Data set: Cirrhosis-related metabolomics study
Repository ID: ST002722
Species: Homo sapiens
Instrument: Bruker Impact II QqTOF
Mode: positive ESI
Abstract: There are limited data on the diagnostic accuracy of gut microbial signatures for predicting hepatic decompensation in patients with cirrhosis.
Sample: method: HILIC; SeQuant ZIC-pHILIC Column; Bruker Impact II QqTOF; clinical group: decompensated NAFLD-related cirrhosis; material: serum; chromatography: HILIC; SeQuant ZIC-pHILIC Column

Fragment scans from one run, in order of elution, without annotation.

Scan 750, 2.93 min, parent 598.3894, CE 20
 Product m/z         Int.
     313.160          100
     291.187           59
     273.175           38
     299.146           20
     314.164           17
     596.268           14
     308.212           13
     300.152           12
     187.101            9
     292.189            9
     286.137            9
     274.177            9
     255.164            8
     133.091            7
      89.063            6
     301.120            6
     315.135            6

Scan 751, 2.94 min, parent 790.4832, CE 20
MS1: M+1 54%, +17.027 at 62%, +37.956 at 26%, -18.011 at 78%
 Product m/z         Int.
     500.311          100
     464.291           92
     517.339           83
      89.063           81
     482.298           69
     103.079           44
     133.090           42
     147.105           35
     483.306           34
     273.175           34
     518.341           28
     501.315           26
     177.115           24
     145.127           23
     465.292           22
     191.131           22
     331.138           22

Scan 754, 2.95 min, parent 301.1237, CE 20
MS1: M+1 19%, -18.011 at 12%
 Product m/z         Int.
      89.063          100
     283.180           71
     255.118           67
     133.090           45
     299.146           31
     301.124           28
     283.111           23
     227.124           21
     113.064           20
     177.118           19

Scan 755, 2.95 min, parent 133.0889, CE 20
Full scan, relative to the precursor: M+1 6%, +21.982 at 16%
 Product m/z         Int.
      86.099          100

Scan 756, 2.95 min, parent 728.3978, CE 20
 Product m/z         Int.
     301.123          100
     299.144           26
      89.063           24
     302.127           18
     133.089           14
     147.106           11
     103.080           10
     191.131            8
      87.047            7
     117.095            7
     161.122            7
     177.118            6
     205.149            6

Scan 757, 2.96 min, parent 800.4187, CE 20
 Product m/z         Int.
     301.124          100
     302.126           22
      89.062           19
     800.424           19
     103.078           16
     147.106           13
     133.090           12
     299.144           11
     177.117            8
      87.083            7
     249.177            7
     471.183            6

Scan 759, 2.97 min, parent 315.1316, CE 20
 Product m/z         Int.
     269.134          100
     255.118           35
     215.124           21
     313.161           16
     297.129           14
     270.136           13
     241.103            8
     256.121            7

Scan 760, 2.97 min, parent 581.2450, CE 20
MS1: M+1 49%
 Product m/z         Int.
     299.145          100
     581.249           85
     295.113           35
     286.137           25
     283.113           21
     300.149            9
     537.260            8
     284.118            8
     253.101            6
     538.264            5
     296.117            5
     369.353            5
     297.127            4
     522.236            4

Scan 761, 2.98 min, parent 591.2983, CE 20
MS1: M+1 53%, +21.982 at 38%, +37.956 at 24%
 Product m/z         Int.
     301.124          100
     302.128           21
     299.145            9
     133.091            7

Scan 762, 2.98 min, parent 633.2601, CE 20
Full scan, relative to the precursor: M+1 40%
 Product m/z         Int.
     301.123          100
     299.143           49
     631.249           38
      89.063           26
     633.259           18
     302.127           15
     300.149           13
     133.090           12
     427.158           11
     103.079           11
     345.150           10

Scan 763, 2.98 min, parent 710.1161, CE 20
 Product m/z         Int.
      89.063          100
     133.089           72
     103.079           70
     147.106           50
     177.117           31
     191.132           23
     101.063           20

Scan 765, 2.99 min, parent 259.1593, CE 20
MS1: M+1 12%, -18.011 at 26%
 Product m/z         Int.
     137.064          100
     155.075           84
     173.085           77
     109.068           74
      81.073           34
     240.159           30
      89.064           30
     134.095           25

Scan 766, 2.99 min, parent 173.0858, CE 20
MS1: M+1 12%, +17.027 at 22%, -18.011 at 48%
 Product m/z         Int.
     114.095          100

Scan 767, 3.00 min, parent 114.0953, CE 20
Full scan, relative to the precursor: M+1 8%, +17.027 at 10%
 Product m/z         Int.
     114.095          100
      70.068           13
      69.073           11

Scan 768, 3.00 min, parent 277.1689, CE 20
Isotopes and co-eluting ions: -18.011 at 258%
 Product m/z         Int.
     137.064          100
     155.075           82
     173.086           72
     109.068           48
     111.048           41
     127.079           33
      81.073           19
     138.067           11
     241.149            8
      69.073            7

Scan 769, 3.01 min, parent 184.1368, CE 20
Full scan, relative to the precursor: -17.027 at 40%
 Product m/z         Int.
     123.084          100
      95.089           81
     151.079           33
      89.063           28
      81.073           26

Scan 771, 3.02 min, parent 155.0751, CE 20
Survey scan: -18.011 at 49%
 Product m/z         Int.
      81.074          100

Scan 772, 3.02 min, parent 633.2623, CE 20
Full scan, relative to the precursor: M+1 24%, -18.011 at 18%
 Product m/z         Int.
     301.124          100
     299.144           52
      89.062           38
     631.248           37
     633.266           30
     133.090           21
     302.129           15
     345.153           15
     300.147           11
     103.080           11
     427.155           10

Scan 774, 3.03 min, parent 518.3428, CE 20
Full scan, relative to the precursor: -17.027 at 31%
 Product m/z         Int.
     464.290          100
     465.293           35
     482.300           27
     500.310           15
     483.304            9
     466.292            9
     339.275            5
     501.317            4
     126.025            4
     201.169            3
     208.069            2
     484.299            2

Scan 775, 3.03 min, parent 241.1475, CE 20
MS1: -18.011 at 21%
 Product m/z         Int.
      89.063          100

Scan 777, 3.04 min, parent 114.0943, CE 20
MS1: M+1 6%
 Product m/z         Int.
     114.095          100
      79.056           11
      69.073           10

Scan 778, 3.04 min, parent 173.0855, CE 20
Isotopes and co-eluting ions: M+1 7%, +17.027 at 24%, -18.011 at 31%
 Product m/z         Int.
     114.095          100

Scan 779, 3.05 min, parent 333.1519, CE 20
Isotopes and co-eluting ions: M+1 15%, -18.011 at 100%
 Product m/z         Int.
     186.096          100
     333.151           83
     301.124           81
     283.113           72
     255.118           72
     313.124           56
     241.102           43
     315.139           37
     187.100           23
     284.116           21
     188.074           20
     101.027           19
     302.128           19
     331.135           19
     213.107           18
     267.118           16
     256.121           14
     162.096           14
     136.079           12
     295.114           12
     314.129           12
     299.145           10
     226.078           10
     229.105            9
     227.121            9
     173.087            8

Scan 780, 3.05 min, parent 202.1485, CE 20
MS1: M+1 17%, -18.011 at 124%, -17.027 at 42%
 Product m/z         Int.
     123.084          100
      95.089           55
     151.080           50
     169.090           49
     187.101           29
      81.073           21
      79.058           15
     105.073           12
     184.139           12
     141.096           11
     124.088            7
      67.057            6
      97.068            6
     125.063            5

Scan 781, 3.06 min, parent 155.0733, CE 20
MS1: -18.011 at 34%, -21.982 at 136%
 Product m/z         Int.
     109.081          100
     111.048           97
      81.073           94

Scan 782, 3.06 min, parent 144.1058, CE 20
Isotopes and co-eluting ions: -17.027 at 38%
 Product m/z         Int.
     126.095          100

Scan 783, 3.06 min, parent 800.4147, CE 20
 Product m/z         Int.
     301.124          100
      89.063           20
     302.127           18
     800.425           18
     299.144           15
     133.090           13
     103.079           10
     147.106           10
     101.063            9
     471.181            7
     333.150            7

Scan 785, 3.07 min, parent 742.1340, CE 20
 Product m/z         Int.
     315.139          100
      89.063           34
     103.078           29
     316.144           25
     133.090           22
     147.106           19
     313.161           13
     101.062           11
     191.131           10
     177.116            9
     117.095            8

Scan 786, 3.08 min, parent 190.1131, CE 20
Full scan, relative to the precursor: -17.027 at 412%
 Product m/z         Int.
     128.111          100
     109.068           33

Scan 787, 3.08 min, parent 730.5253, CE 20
 Product m/z         Int.
     301.123          100
      89.063           40
     103.078           27
     133.090           27
     302.129           20
     147.107           19
     191.133           15
     177.117           14
     299.145           13
      87.047           11
      87.083           11
     159.142           10
      73.031           10

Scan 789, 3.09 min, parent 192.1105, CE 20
 Product m/z         Int.
      89.063          100
     128.111           61
     148.080           28
     133.090           17
     130.069           12

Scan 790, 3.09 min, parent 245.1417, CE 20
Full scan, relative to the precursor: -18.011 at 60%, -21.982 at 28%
 Product m/z         Int.
     159.069          100
     141.059           76
     113.063           72

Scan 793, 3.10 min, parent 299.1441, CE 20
 Product m/z         Int.
     299.143          100
     255.117           90
      89.062           51
     283.112           49
     227.121           42
     283.179           38

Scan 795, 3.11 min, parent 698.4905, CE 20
 Product m/z         Int.
      89.063          100
     133.090           94
     103.079           70
     147.107           42
     191.132           32
     177.117           26

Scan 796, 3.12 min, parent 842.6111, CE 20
 Product m/z         Int.
     133.090          100
      89.063           77
     103.079           68
     301.124           62
     147.105           51

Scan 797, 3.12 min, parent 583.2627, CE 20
 Product m/z         Int.
     299.145          100
     581.248           45
     583.262           32
     295.113           18
     300.147           18
     286.136           16
     283.114           13
     297.128            5
     537.256            5
     296.116            4
     253.102            4
     287.140            4
     284.117            3
     522.231            2

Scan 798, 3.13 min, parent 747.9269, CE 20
 Product m/z         Int.
      89.063          100
     315.140           54
     133.090           52
     147.106           41
     301.124           40
     101.100           38
     103.079           35
     191.133           33
     177.115           27
     101.063           25
     299.145           22
     131.111           21

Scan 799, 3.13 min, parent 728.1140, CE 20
 Product m/z         Int.
     301.124          100
      89.063           52
     299.145           37
     133.089           34
     103.078           29
     147.105           20
     302.126           17

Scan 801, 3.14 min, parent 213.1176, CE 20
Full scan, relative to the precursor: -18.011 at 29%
 Product m/z         Int.
      89.063          100
     195.128           46
     133.090           35
     107.075           13
      69.073            7
     151.102            7
     177.116            6

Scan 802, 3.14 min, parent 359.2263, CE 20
 Product m/z         Int.
     359.228          100
     341.215           25

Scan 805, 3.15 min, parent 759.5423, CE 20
 Product m/z         Int.
      89.063          100
     133.090           61
     103.078           58
     315.138           49
     191.131           41
     177.117           32
     301.124           26
     333.151           26
     147.105           24
      87.047           24
     205.150           22

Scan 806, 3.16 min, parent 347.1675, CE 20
 Product m/z         Int.
     315.141          100
     347.164           82
     273.129           75

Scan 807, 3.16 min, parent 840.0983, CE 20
 Product m/z         Int.
     133.090          100
      89.063           51
     103.079           48
     301.125           44
     147.107           43
     117.095           40

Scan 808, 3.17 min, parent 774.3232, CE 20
 Product m/z         Int.
      89.063          100
     133.090           82
     103.079           45
     147.106           40
     191.133           33
     315.140           29
      87.046           28
     101.063           27
     177.115           27

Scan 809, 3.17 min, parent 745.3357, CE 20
 Product m/z         Int.
     315.139          100
      89.063           71
     133.091           40
     301.126           38
     147.106           34
     103.079           30
     316.140           26
     101.063           18
     191.133           17
     101.100           16
     205.146           15
     299.145           15

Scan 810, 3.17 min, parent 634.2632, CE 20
 Product m/z         Int.
     301.123          100
     299.145           43
      89.063           33
     133.090           31
     632.254           22
     300.149           21
     302.127           19
     631.250           19
     103.079           18

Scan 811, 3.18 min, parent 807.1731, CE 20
 Product m/z         Int.
      89.063          100
     103.079           96
     147.106           72
     133.090           62
     478.203           49
     191.133           47

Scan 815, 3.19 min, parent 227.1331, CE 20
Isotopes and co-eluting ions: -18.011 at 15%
 Product m/z         Int.
      95.089          100

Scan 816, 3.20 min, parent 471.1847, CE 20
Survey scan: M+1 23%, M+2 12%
 Product m/z         Int.
     471.185          100
     325.126           44
     429.173           26
     371.165           25
     299.145           21
     411.165           18
     326.130           17

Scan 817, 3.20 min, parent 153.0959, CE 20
 Product m/z         Int.
     109.079          100
     128.075           61
     123.084           50
      82.069           41

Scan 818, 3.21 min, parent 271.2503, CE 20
 Product m/z         Int.
     123.084          100
     169.091           44
     187.101           27
      81.073           24
     151.079           22
